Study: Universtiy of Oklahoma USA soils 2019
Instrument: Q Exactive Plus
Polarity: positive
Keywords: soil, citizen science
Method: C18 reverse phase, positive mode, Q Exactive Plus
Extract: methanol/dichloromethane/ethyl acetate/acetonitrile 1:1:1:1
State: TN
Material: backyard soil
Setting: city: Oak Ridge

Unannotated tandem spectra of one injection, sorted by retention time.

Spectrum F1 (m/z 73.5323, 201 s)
71.0298|7.2; 62.0454|7.2; 57.0342|15.4; 56.0502|100.0

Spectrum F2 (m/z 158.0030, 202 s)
158.0030|2.6; 148.0182|7.7; 130.0078|7.8; 125.0025|100.0; 120.0237|5.1; 106.9921|54.5; 97.0079|65.5; 78.9975|22.0; 60.9871|2.3; 56.9655|2.9

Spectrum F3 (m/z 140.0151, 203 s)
116.9721|3.7; 116.9656|22.9; 114.0893|8.5; 111.9689|1.3; 98.9561|1.5; 80.9454|5.8; 74.0969|100.0; 71.0696|2.2; 57.9353|2.2; 56.9655|18.4

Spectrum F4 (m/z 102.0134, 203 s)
97.0287|1.3; 88.0235|23.0; 79.0184|51.8; 70.0131|12.1; 56.9655|100.0

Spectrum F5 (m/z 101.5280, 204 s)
88.0235|17.8; 79.0183|53.6; 70.0131|17.2; 61.0077|1.4; 56.9654|100.0

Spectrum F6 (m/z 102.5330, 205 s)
88.0235|22.2; 79.0184|51.3; 70.0131|9.1; 56.9655|100.0

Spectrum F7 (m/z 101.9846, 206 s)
97.0288|1.4; 88.0235|24.7; 79.0184|48.8; 70.0131|13.1; 61.0080|1.3; 56.9655|100.0

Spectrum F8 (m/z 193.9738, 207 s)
170.9576|1.6; 135.0440|100.0; 107.0494|17.9; 58.0658|26.0

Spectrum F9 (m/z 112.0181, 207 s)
98.0076|71.4; 89.0023|100.0; 86.0184|49.0; 84.0814|4.5; 83.8942|4.1; 77.0133|95.9; 70.9425|5.0; 68.0081|31.7; 61.0402|20.3; 56.9655|58.7

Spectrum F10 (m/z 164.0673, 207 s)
141.0247|52.2; 140.9817|16.2; 140.0296|3.8; 123.0405|11.9; 118.0349|21.7; 117.9657|3.6; 116.9665|7.5; 102.0916|3.8; 100.0246|100.0; 82.0143|14.4

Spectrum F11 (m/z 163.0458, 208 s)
163.0456|43.7; 140.0297|100.0; 139.9820|66.8; 138.0342|7.1; 122.0194|6.9; 116.9663|37.8; 105.0336|4.3; 98.9557|8.5; 84.9601|9.3; 80.9455|21.9

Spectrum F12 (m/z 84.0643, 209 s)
67.0546|2.8; 60.9583|4.6; 56.0502|100.0

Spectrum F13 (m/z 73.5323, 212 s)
70.9523|19.5; 67.7331|8.3; 67.5082|10.6; 57.0342|40.6; 56.6744|8.4; 56.0502|100.0

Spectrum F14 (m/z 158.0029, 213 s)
158.0031|3.4; 148.0181|8.8; 130.0078|8.7; 125.0025|100.0; 120.0236|4.4; 106.9921|56.0; 97.0079|68.4; 78.9975|22.0; 60.9872|2.0; 56.9655|3.1

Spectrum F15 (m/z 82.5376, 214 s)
75.0037|11.0; 71.0295|100.0; 56.9655|71.5; 56.0500|13.8; 55.0551|22.4

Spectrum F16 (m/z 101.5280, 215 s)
88.0235|17.0; 79.0183|49.8; 70.0131|15.6; 61.0078|1.4; 56.9654|100.0

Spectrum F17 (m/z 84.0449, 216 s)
84.0448|100.0; 74.0069|0.5; 57.9819|0.5; 56.0502|21.2

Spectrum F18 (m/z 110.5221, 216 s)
97.0098|24.9; 96.0095|12.3; 88.0235|20.2; 88.0046|33.5; 87.0044|100.0; 79.0183|13.8; 77.9992|13.5; 72.9376|7.2; 60.0451|8.5; 56.9655|21.9

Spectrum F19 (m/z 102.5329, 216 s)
88.0236|21.8; 79.0184|42.0; 70.0130|11.6; 56.9655|100.0

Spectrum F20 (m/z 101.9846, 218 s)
97.0287|1.7; 88.0235|28.3; 79.0184|51.6; 70.0131|13.6; 56.9655|100.0

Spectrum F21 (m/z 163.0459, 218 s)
163.0457|50.6; 140.0297|100.0; 139.9821|54.9; 138.0340|6.5; 122.0191|6.7; 116.9663|32.4; 105.0337|3.8; 98.9560|5.8; 84.9602|7.1; 80.9455|17.9

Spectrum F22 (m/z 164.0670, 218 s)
141.0247|38.8; 140.9826|14.2; 140.0299|9.1; 123.0404|10.8; 120.1023|3.8; 118.0347|20.3; 117.9662|3.7; 100.0246|100.0; 82.0142|16.7; 56.9656|7.5

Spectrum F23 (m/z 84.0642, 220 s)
67.0548|5.9; 56.0502|100.0; 52.0273|3.0

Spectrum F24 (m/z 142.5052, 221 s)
131.9740|3.6; 120.0236|100.0; 113.9638|12.2; 102.0133|12.0; 97.0079|35.8; 78.9974|14.0; 72.9377|3.9; 60.9870|7.0; 60.9584|14.6; 56.9429|3.3

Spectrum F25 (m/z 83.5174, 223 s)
78.8561|10.7; 56.0502|100.0

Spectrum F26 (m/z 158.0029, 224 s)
158.0025|3.4; 148.0183|9.9; 130.0077|8.5; 125.0025|100.0; 120.0233|5.0; 106.9921|57.9; 97.0079|73.8; 78.9974|22.1; 60.9871|2.0; 56.9654|4.6

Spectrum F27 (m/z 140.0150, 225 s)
124.0410|1.3; 120.0375|1.3; 116.9725|7.5; 116.9653|17.8; 114.0891|7.8; 98.9563|2.1; 80.9454|5.6; 74.0969|100.0; 57.9356|1.8; 56.9655|26.9

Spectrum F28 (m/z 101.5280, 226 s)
88.0235|16.7; 79.0183|51.1; 70.0131|16.0; 61.0079|1.3; 59.0610|1.0; 56.9655|100.0

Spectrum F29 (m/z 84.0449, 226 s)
84.0448|100.0; 60.9585|1.1; 56.0502|21.1

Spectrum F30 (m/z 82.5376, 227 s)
71.0296|100.0; 56.9655|99.5; 55.0549|16.6

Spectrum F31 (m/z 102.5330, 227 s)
88.0235|21.0; 79.0183|37.5; 70.0132|8.7; 56.9655|100.0

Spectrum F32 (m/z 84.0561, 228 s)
84.0559|100.0; 56.0502|90.3

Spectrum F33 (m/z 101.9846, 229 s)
88.0235|23.1; 79.0184|47.4; 70.0131|12.8; 56.9655|100.0

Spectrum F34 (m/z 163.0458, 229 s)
163.0456|50.7; 140.0297|100.0; 139.9820|47.3; 138.0342|8.8; 122.0195|5.1; 116.9663|27.9; 105.0338|4.7; 98.9558|5.5; 84.9603|6.6; 80.9455|17.4

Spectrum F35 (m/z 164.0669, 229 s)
141.0247|39.0; 140.9816|12.6; 140.0292|7.4; 123.0400|17.0; 118.0347|24.6; 117.9660|4.0; 116.9663|3.3; 100.0246|100.0; 84.9603|3.6; 82.0141|21.1

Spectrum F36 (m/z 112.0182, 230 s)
98.0076|92.6; 89.0022|89.7; 86.0185|44.0; 77.0133|100.0; 70.9423|9.7; 68.0081|35.3; 61.0403|27.9; 56.9655|73.0

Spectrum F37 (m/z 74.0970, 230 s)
74.0969|100.0; 57.0342|12.8; 56.0502|30.0; 54.6659|1.1

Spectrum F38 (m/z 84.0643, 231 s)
60.9584|4.4; 56.0502|100.0

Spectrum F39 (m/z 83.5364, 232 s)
80.3610|11.3; 73.0404|12.8; 60.1594|10.5; 56.0502|100.0

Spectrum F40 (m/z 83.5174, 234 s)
72.1730|18.3; 71.0736|16.5; 56.0503|100.0

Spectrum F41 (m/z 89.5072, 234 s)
72.0813|100.0; 72.0450|7.4; 70.0656|4.1; 61.0291|15.1

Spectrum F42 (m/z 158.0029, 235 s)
158.0029|3.0; 148.0183|10.2; 130.0077|9.0; 125.0025|100.0; 120.0238|6.6; 112.0758|2.5; 106.9921|58.6; 97.0079|66.6; 78.9975|22.9; 56.9655|4.4

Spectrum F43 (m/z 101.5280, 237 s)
88.0235|16.2; 79.0183|51.8; 70.0131|17.0; 61.0078|1.3; 56.9655|100.0

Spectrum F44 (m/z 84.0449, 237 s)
84.0449|100.0; 56.0502|19.4

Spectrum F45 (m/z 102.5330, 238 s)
88.0235|20.1; 79.0184|39.9; 70.0131|10.4; 56.9655|100.0

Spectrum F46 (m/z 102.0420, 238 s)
97.0286|1.7; 88.0235|24.2; 79.0184|49.8; 70.0131|15.1; 61.0081|1.0; 56.9655|100.0

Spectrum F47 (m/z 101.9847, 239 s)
88.0235|25.5; 79.0184|50.5; 70.0131|13.4; 56.9655|100.0

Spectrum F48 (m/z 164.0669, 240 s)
141.0502|3.2; 141.0247|47.2; 140.9819|8.0; 140.0295|7.3; 123.0402|11.9; 118.0349|26.2; 117.9661|3.5; 102.0917|3.6; 100.0246|100.0; 82.0142|17.5

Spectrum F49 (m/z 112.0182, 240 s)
98.0074|38.4; 89.0023|85.9; 88.0045|5.3; 86.0185|33.1; 77.0133|100.0; 70.0657|4.9; 68.0081|39.2; 64.0123|4.4; 61.0403|9.1; 56.9655|40.2

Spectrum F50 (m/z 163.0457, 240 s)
163.0457|56.6; 140.0297|100.0; 139.9821|43.1; 138.0341|5.8; 122.0192|8.3; 116.9663|23.0; 105.0339|4.5; 98.9560|3.1; 84.9601|6.3; 80.9455|16.1

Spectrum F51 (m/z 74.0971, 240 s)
74.0969|100.0; 57.0706|1.3; 57.0341|10.4; 56.0502|31.7; 54.5139|1.2

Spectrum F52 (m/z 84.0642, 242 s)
71.0577|5.4; 71.0542|6.8; 56.0502|100.0; 53.0723|3.0

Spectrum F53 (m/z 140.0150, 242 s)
116.9733|2.5; 116.9654|11.0; 114.0889|7.9; 104.9451|1.2; 80.9454|2.5; 74.0970|100.0; 69.0348|1.4; 57.9357|2.2; 56.9655|24.7

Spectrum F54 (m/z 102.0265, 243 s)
88.0235|29.3; 79.0184|52.1; 70.0131|13.8; 56.9655|100.0

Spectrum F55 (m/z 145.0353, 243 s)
145.0351|10.5; 122.0193|100.0; 121.9661|2.4; 120.0235|1.5; 104.0088|4.1; 99.0034|1.6; 97.0079|11.1; 84.9600|2.8; 78.9975|6.0; 60.9871|5.2

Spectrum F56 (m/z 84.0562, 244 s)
84.0559|100.0; 56.0502|87.5

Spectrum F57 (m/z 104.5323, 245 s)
97.0078|9.7; 90.0199|16.3; 81.0148|36.4; 78.9975|1.7; 72.0095|5.4; 61.0402|3.9; 60.9583|100.0; 60.0814|7.2; 58.0659|6.8

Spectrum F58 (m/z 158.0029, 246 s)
158.0023|1.6; 148.0185|11.0; 130.0080|9.3; 125.0026|100.0; 120.0234|5.6; 112.1122|1.6; 106.9921|55.4; 97.0079|73.3; 78.9975|21.7; 56.9655|5.7

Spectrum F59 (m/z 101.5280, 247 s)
97.9916|1.1; 88.0235|16.4; 79.0183|51.5; 70.0131|15.9; 61.0078|1.6; 59.0610|1.1; 56.9655|100.0

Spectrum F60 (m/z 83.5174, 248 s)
62.1458|17.4; 56.0501|100.0; 55.9091|18.1

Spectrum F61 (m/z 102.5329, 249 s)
88.0235|22.3; 79.0183|40.5; 70.0130|10.7; 56.9655|100.0

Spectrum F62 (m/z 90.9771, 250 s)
88.0233|5.8; 79.0182|10.0; 77.0132|3.1; 70.9022|2.3; 70.0130|4.8; 56.9655|100.0

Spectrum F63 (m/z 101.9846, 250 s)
97.0289|1.6; 88.0235|24.5; 79.0184|47.6; 70.0131|13.5; 56.9655|100.0

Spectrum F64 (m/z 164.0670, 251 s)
164.0699|3.7; 141.0502|3.0; 141.0244|34.2; 140.9825|8.8; 140.0296|6.6; 123.0402|17.4; 118.0349|25.4; 116.9667|2.7; 100.0246|100.0; 82.0141|18.7

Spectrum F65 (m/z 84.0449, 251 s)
84.0448|100.0; 60.9582|0.7; 56.0502|21.3

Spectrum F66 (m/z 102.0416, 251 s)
88.0236|23.6; 79.0183|45.9; 70.0131|11.0; 56.9655|100.0

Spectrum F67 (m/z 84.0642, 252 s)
56.0502|100.0

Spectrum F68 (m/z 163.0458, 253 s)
163.0456|52.9; 140.0296|100.0; 139.9819|36.1; 138.0342|6.0; 122.0193|7.8; 116.9662|21.2; 105.0337|4.2; 98.9558|4.5; 84.9600|5.7; 80.9454|12.0

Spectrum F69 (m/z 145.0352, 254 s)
145.0351|10.6; 140.0297|1.7; 122.0193|100.0; 121.9660|3.0; 120.0238|1.3; 104.0087|3.2; 97.0079|10.4; 84.9599|1.8; 78.9975|7.9; 60.9871|4.9

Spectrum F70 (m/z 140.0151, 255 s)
116.9724|7.3; 116.9660|9.4; 114.0891|6.4; 80.9457|2.4; 74.0970|100.0; 73.0434|1.6; 57.9355|2.4; 56.9655|25.2

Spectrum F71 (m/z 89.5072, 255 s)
82.0889|4.2; 72.0813|100.0; 72.0451|9.6; 61.0292|7.4

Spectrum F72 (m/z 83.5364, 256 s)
79.2092|13.9; 73.3949|13.6; 59.3161|13.1; 59.0259|14.5; 56.0501|100.0; 53.4517|13.5

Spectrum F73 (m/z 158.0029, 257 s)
158.0029|3.4; 148.0182|10.7; 130.0079|10.4; 125.0025|100.0; 120.0236|8.7; 112.1122|1.6; 106.9921|54.0; 97.0079|67.1; 78.9974|19.5; 56.9655|6.3

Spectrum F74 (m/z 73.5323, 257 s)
70.5776|11.9; 70.5744|32.9; 57.0342|43.7; 56.0502|100.0; 50.0080|9.7

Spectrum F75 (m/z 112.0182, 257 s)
98.0074|52.6; 89.0024|92.8; 86.0184|24.0; 77.0133|100.0; 68.0083|21.1; 61.0403|24.5; 56.9655|61.5; 53.9732|5.6

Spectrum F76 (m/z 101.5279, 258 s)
97.9916|1.1; 88.0235|16.5; 79.0183|49.8; 70.0131|16.2; 61.0078|1.2; 59.0609|1.2; 56.9655|100.0

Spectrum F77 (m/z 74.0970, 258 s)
74.0969|100.0; 57.0705|2.4; 57.0455|1.4; 57.0342|10.7; 56.0502|28.0

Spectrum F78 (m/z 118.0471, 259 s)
72.0813|95.1; 59.0736|100.0; 58.0658|96.3; 55.0549|10.7

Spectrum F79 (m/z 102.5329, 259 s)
97.0288|1.0; 88.0235|17.3; 79.0183|40.8; 70.0131|11.6; 56.9655|100.0

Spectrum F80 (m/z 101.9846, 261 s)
88.0235|24.3; 79.0184|53.2; 70.0131|13.3; 56.9655|100.0

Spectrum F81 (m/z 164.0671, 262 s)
141.0503|3.7; 141.0246|29.2; 140.9820|4.4; 140.0296|8.1; 123.0405|18.4; 118.0352|27.7; 117.9659|3.7; 100.0247|100.0; 82.0141|16.6; 56.9652|3.6

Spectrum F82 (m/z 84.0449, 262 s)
84.0448|100.0; 56.0502|19.9

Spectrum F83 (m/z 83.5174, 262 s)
70.8965|59.7; 60.6021|15.2; 56.0502|100.0; 55.5483|13.7

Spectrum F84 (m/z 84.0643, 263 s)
56.0502|100.0

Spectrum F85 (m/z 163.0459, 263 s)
163.0456|46.1; 140.0297|100.0; 139.9821|29.2; 138.0341|8.4; 122.0192|7.2; 116.9663|16.3; 105.0338|5.3; 98.9561|2.8; 84.9601|5.3; 80.9455|6.8

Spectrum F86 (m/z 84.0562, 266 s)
84.0559|100.0; 56.0502|79.8

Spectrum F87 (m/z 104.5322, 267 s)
97.0079|9.1; 93.0244|1.2; 90.0199|18.1; 81.0148|37.2; 78.9975|1.0; 72.0096|9.7; 61.0403|2.2; 60.9583|100.0; 60.0814|6.5; 58.0659|8.3

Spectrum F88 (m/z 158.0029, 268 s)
158.0030|3.3; 148.0182|12.6; 130.0080|8.8; 125.0025|100.0; 120.0234|5.0; 112.1124|3.8; 106.9921|54.5; 97.0079|70.0; 78.9975|22.3; 56.9655|5.6

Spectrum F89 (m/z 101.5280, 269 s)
97.9916|1.2; 88.0235|17.0; 79.0183|53.1; 70.0131|16.9; 61.0078|1.4; 59.0610|1.4; 56.9655|100.0

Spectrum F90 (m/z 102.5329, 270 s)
88.0235|17.7; 79.0184|43.2; 70.0132|11.0; 56.9655|100.0

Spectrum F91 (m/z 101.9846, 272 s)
88.0235|23.9; 79.0184|44.9; 70.0131|14.1; 56.9655|100.0

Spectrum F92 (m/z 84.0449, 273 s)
84.0448|100.0; 56.0502|19.5

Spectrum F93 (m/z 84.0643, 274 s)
79.9707|4.1; 72.0037|4.1; 56.0502|100.0

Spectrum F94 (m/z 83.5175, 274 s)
66.6410|22.1; 65.3150|21.6; 59.5002|19.8; 56.0502|100.0; 53.5838|22.0

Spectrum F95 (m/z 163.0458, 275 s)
163.0456|49.0; 140.0297|100.0; 139.9821|25.8; 138.0340|5.9; 122.0192|6.5; 116.9662|13.8; 105.0337|4.5; 98.9560|2.4; 84.9601|3.6; 80.9456|8.9

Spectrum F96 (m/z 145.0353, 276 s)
145.0351|10.1; 140.0290|1.6; 122.0193|100.0; 121.9660|3.5; 104.0087|3.6; 97.0080|10.3; 84.9603|2.0; 78.9975|5.9; 62.9297|1.8; 60.9872|5.1

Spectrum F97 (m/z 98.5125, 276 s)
70.0658|1.7; 56.9655|100.0

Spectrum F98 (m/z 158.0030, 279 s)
148.0181|12.7; 130.0079|13.4; 125.0025|100.0; 120.0236|8.2; 113.0597|2.3; 112.1124|4.5; 106.9921|53.7; 97.0079|68.7; 78.9975|22.1; 56.9655|5.3

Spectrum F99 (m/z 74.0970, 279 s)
74.0970|100.0; 57.0706|2.4; 57.0342|10.3; 56.0502|25.8

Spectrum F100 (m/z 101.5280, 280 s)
97.9916|1.1; 88.0235|16.5; 79.0183|47.1; 70.0131|15.5; 61.0078|1.3; 59.0610|1.7; 56.9655|100.0
